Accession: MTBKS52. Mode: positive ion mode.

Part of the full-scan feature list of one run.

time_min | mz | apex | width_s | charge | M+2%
11.31 | 634.145 | 2.0e1 | 4 | - | -
11.31 | 538.270 | 5.0e1 | 3 | - | -
11.31 | 596.275 | 2.8e1 | 6 | - | -
11.32 | 263.231 | 2.7e1 | 4 | - | -
11.32 | 110.022 | 2.6e1 | 18 | - | -
11.32 | 143.961 | 1.9e1 | 5 | - | -
11.33 | 635.157 | 5.7e1 | 3 | - | -
11.34 | 184.983 | 3.2e1 | 4 | - | -
11.34 | 128.957 | 2.6e1 | 11 | - | -
11.34 | 130.969 | 1.9e1 | 5 | - | -
11.34 | 112.970 | 1.6e1 | 3 | - | -
11.35 | 527.202 | 6.6e1 | 2 | - | -
11.35 | 279.225 | 1.4e1 | 2 | - | -
11.36 | 355.268 | 3.6e1 | 3 | - | -
11.37 | 261.216 | 5.0e1 | 8 | - | -
11.37 | 110.025 | 3.1e1 | 17 | - | -
11.37 | 141.965 | 3.4e1 | 4 | - | -
11.37 | 241.191 | 1.8e1 | 4 | - | -
11.38 | 154.994 | 2.2e1 | 4 | - | -
11.38 | 140.994 | 1.4e1 | 6 | - | -
11.38 | 703.309 | 1.3e1 | 3 | - | -
11.39 | 497.286 | 7.1e1 | 3 | - | -
11.39 | 546.324 | 6.1e1 | 4 | - | -
11.39 | 130.972 | 2.1e1 | 16 | - | -
11.40 | 560.349 | 4.4e1 | 6 | 1 | -
11.40 | 524.258 | 2.9e1 | 7 | - | -
11.40 | 511.235 | 2.6e1 | 4 | - | -
11.41 | 158.964 | 5.6e1 | 16 | - | -
11.41 | 532.306 | 5.1e1 | 6 | - | -
11.41 | 1052.530 | 4.1e1 | 4 | - | -
11.41 | 158.008 | 2.3e1 | 5 | - | -
11.42 | 355.264 | 3.3e1 | 3 | - | -
11.42 | 392.163 | 2.2e1 | 5 | - | -
11.42 | 577.177 | 2.1e1 | 3 | - | -
11.42 | 482.291 | 6.1e1 | 7 | - | -
11.42 | 993.495 | 3.1e1 | 5 | - | -
11.42 | 501.256 | 1.9e1 | 3 | - | -
11.42 | 111.523 | 1.9e1 | 8 | - | -
11.42 | 489.120 | 1.5e1 | 4 | - | -
11.42 | 703.325 | 1.5e1 | 4 | - | -
11.43 | 1009.425 | 6.2e1 | 10 | - | -
11.43 | 529.203 | 4.6e1 | 4 | - | -
11.43 | 112.525 | 1.3e1 | 5 | - | -
11.44 | 410.177 | 3.3e1 | 5 | - | -
11.44 | 1065.358 | 3.2e1 | 2 | - | -
11.44 | 139.990 | 2.8e1 | 2 | - | -
11.44 | 532.179 | 2.6e1 | 4 | - | -
11.44 | 637.156 | 1.8e1 | 3 | - | -
11.45 | 500.244 | 6.4e1 | 6 | - | -
11.45 | 467.094 | 2.3e1 | 6 | - | -
11.45 | 184.981 | 1.9e1 | 4 | - | -
11.46 | 334.237 | 6.5e1 | 4 | - | -
11.46 | 259.199 | 6.5e1 | 7 | - | -
11.46 | 558.140 | 4.9e1 | 8 | - | -
11.46 | 956.494 | 4.8e1 | 6 | - | -
11.46 | 1012.432 | 2.1e1 | 7 | - | -
11.46 | 182.976 | 2.0e1 | 4 | - | -
11.46 | 158.004 | 1.6e1 | 5 | - | -
11.46 | 578.180 | 1.6e1 | 4 | - | -
11.47 | 528.211 | 5.3e1 | 6 | - | -
11.47 | 540.719 | 3.0e1 | 5 | - | -
11.47 | 392.168 | 2.7e1 | 8 | - | -
11.47 | 560.137 | 2.5e1 | 5 | - | -
11.48 | 561.142 | 5.5e1 | 7 | - | -
11.48 | 1010.434 | 3.6e1 | 8 | - | -
11.48 | 548.259 | 3.4e1 | 3 | - | -
11.48 | 1041.605 | 2.6e1 | 4 | - | -
11.48 | 619.207 | 2.5e1 | 3 | - | -
11.48 | 289.621 | 1.5e1 | 6 | - | -
11.48 | 1005.432 | 1.3e1 | 6 | - | -
11.48 | 500.251 | 6.3e1 | 10 | - | -
11.48 | 1046.461 | 3.4e1 | 8 | - | -
11.48 | 241.188 | 3.1e1 | 5 | - | -
11.48 | 1063.368 | 2.5e1 | 4 | - | -
11.48 | 155.012 | 2.4e1 | 5 | - | -
11.48 | 278.616 | 2.1e1 | 3 | - | -
11.48 | 1061.558 | 2.1e1 | 7 | - | -
11.48 | 489.107 | 1.4e1 | 4 | - | -
11.49 | 489.228 | 6.2e1 | 11 | - | -
11.49 | 529.223 | 4.8e1 | 6 | 1 | -
11.49 | 229.043 | 4.1e1 | 6 | - | -
11.49 | 467.102 | 2.8e1 | 3 | - | -
11.49 | 1066.359 | 2.4e1 | 5 | - | -
11.49 | 1080.441 | 2.4e1 | 6 | - | -
11.49 | 143.964 | 1.6e1 | 9 | - | -
11.50 | 507.239 | 6.7e1 | 7 | 1 | -
11.50 | 526.236 | 3.2e1 | 9 | - | -
11.50 | 534.177 | 2.6e1 | 4 | - | -
11.50 | 1120.466 | 1.9e1 | 4 | - | -
11.50 | 1040.386 | 1.5e1 | 4 | - | -
11.51 | 412.188 | 6.3e1 | 4 | - | -
11.52 | 601.223 | 4.3e1 | 5 | - | -
11.52 | 1019.500 | 2.3e1 | 6 | - | -
11.52 | 1008.422 | 1.4e1 | 6 | - | -
11.53 | 287.621 | 3.9e1 | 7 | - | -
11.53 | 1078.438 | 2.8e1 | 5 | - | -
11.53 | 1050.446 | 2.4e1 | 3 | - | -
11.53 | 1043.457 | 1.9e1 | 4 | - | -
11.53 | 525.236 | 2.8e1 | 8 | - | -
11.54 | 539.257 | 7.0e1 | 5 | - | -
11.54 | 1040.593 | 6.0e1 | 5 | - | -
11.54 | 1077.435 | 2.4e1 | 3 | - | -
11.55 | 545.253 | 3.2e1 | 2 | - | -
11.55 | 263.230 | 2.1e1 | 7 | - | -
11.55 | 1148.441 | 2.0e1 | 3 | - | -
11.55 | 309.017 | 1.7e1 | 5 | - | -
11.56 | 568.206 | 6.6e1 | 3 | - | -
11.56 | 521.762 | 3.0e1 | 4 | - | -
11.57 | 546.760 | 5.0e1 | 5 | - | -
11.57 | 549.258 | 3.6e1 | 3 | - | -
11.57 | 547.754 | 3.6e1 | 4 | - | -
11.57 | 548.763 | 3.2e1 | 5 | - | -
11.57 | 570.199 | 2.5e1 | 3 | - | -
11.57 | 806.900 | 2.3e1 | 4 | - | -
11.57 | 805.376 | 2.0e1 | 5 | - | -
11.58 | 545.755 | 5.9e1 | 4 | - | -
11.58 | 141.960 | 2.6e1 | 7 | - | -
11.58 | 1147.405 | 2.3e1 | 9 | - | -
11.58 | 575.216 | 2.0e1 | 6 | - | -
11.58 | 100.511 | 1.9e1 | 9 | - | -
11.58 | 158.008 | 1.7e1 | 7 | - | -
11.59 | 619.222 | 5.9e1 | 5 | - | -
11.59 | 286.115 | 2.7e1 | 7 | - | -
11.59 | 572.197 | 2.5e1 | 8 | - | -
11.59 | 278.611 | 1.8e1 | 5 | - | -
11.59 | 642.220 | 1.5e1 | 4 | - | -
11.59 | 803.900 | 1.3e1 | 3 | - | -
11.59 | 635.159 | 7.5e1 | 10 | - | -
11.59 | 288.620 | 4.4e1 | 5 | - | -
11.59 | 553.243 | 4.2e1 | 5 | - | -
11.59 | 287.619 | 4.2e1 | 2 | - | -
11.59 | 632.154 | 3.7e1 | 7 | - | -
11.59 | 240.091 | 2.6e1 | 3 | - | -
11.59 | 1151.419 | 2.0e1 | 8 | 1 | -
11.59 | 229.143 | 1.4e1 | 7 | - | -
11.60 | 633.155 | 5.8e1 | 9 | - | -
11.60 | 610.209 | 3.2e1 | 9 | - | -
11.60 | 1149.415 | 2.4e1 | 6 | - | -
11.60 | 602.213 | 2.3e1 | 4 | - | -
11.60 | 424.260 | 1.4e1 | 4 | - | -
11.61 | 511.219 | 6.2e1 | 7 | - | -
11.61 | 601.233 | 4.3e1 | 3 | - | -
11.61 | 431.166 | 2.5e1 | 4 | - | -
11.61 | 542.744 | 2.3e1 | 9 | - | -
11.61 | 634.181 | 2.2e1 | 4 | - | -
11.61 | 269.165 | 2.0e1 | 8 | - | -
11.62 | 598.269 | 2.8e1 | 5 | - | -
11.62 | 498.294 | 2.6e1 | 4 | - | -
11.62 | 492.284 | 2.1e1 | 4 | - | -
11.62 | 110.025 | 1.9e1 | 4 | - | -
11.62 | 554.265 | 1.3e1 | 6 | - | -
11.63 | 568.194 | 6.8e1 | 5 | - | -
11.63 | 569.208 | 5.7e1 | 10 | - | -
11.63 | 515.290 | 4.8e1 | 8 | - | -
11.63 | 405.244 | 1.8e1 | 2 | - | -
11.64 | 571.209 | 4.2e1 | 5 | - | -
11.64 | 243.209 | 4.1e1 | 3 | - | -
11.64 | 184.987 | 2.4e1 | 6 | - | -
11.64 | 309.195 | 3.0e1 | 5 | - | -
11.64 | 611.213 | 1.7e1 | 6 | - | -
11.64 | 130.968 | 1.3e1 | 3 | - | -
11.65 | 619.238 | 3.4e1 | 4 | - | -
11.65 | 492.276 | 2.3e1 | 4 | - | -
11.65 | 309.005 | 1.6e1 | 6 | - | -
11.65 | 800.881 | 1.5e1 | 5 | - | -
11.66 | 338.262 | 2.8e1 | 6 | - | -
11.67 | 141.969 | 3.8e1 | 4 | - | -
11.69 | 651.184 | 1.7e1 | 3 | - | -
11.69 | 130.972 | 1.7e1 | 6 | - | -
11.70 | 110.021 | 2.2e1 | 4 | - | -
11.70 | 619.248 | 4.1e1 | 3 | - | -
11.70 | 115.973 | 2.1e1 | 9 | - | -
11.71 | 580.258 | 2.6e1 | 4 | - | -
11.71 | 620.240 | 1.8e1 | 5 | - | -
11.72 | 113.969 | 3.8e1 | 11 | - | -
11.72 | 100.514 | 3.2e1 | 6 | - | -
11.72 | 335.142 | 2.1e1 | 7 | - | -
11.73 | 184.987 | 3.3e1 | 13 | - | -
11.74 | 113.021 | 1.5e1 | 11 | - | -
11.75 | 280.232 | 5.4e1 | 7 | - | -
11.75 | 110.023 | 3.5e1 | 58 | - | -
11.75 | 143.965 | 2.5e1 | 13 | - | -
11.77 | 141.001 | 2.3e1 | 4 | - | -
11.77 | 128.956 | 2.1e1 | 18 | - | -
11.78 | 1103.480 | 1.7e1 | 7 | - | -
11.80 | 679.370 | 2.3e1 | 11 | - | -
11.80 | 524.257 | 4.7e1 | 9 | - | -
11.80 | 561.159 | 1.9e1 | 4 | - | -
11.81 | 1102.468 | 1.3e1 | 3 | - | -
11.83 | 508.262 | 4.2e1 | 3 | - | -
11.84 | 544.228 | 1.8e1 | 4 | - | -
11.85 | 563.154 | 1.6e1 | 5 | - | -
11.86 | 561.148 | 2.4e1 | 3 | - | -
11.86 | 253.044 | 2.2e1 | 6 | - | -
11.86 | 113.023 | 2.1e1 | 5 | - | -
11.86 | 472.217 | 2.1e1 | 5 | - | -
11.86 | 530.230 | 1.9e1 | 7 | - | -
11.88 | 158.964 | 6.1e1 | 31 | - | -
11.88 | 139.990 | 4.9e1 | 19 | - | -
11.88 | 113.971 | 3.6e1 | 8 | - | -
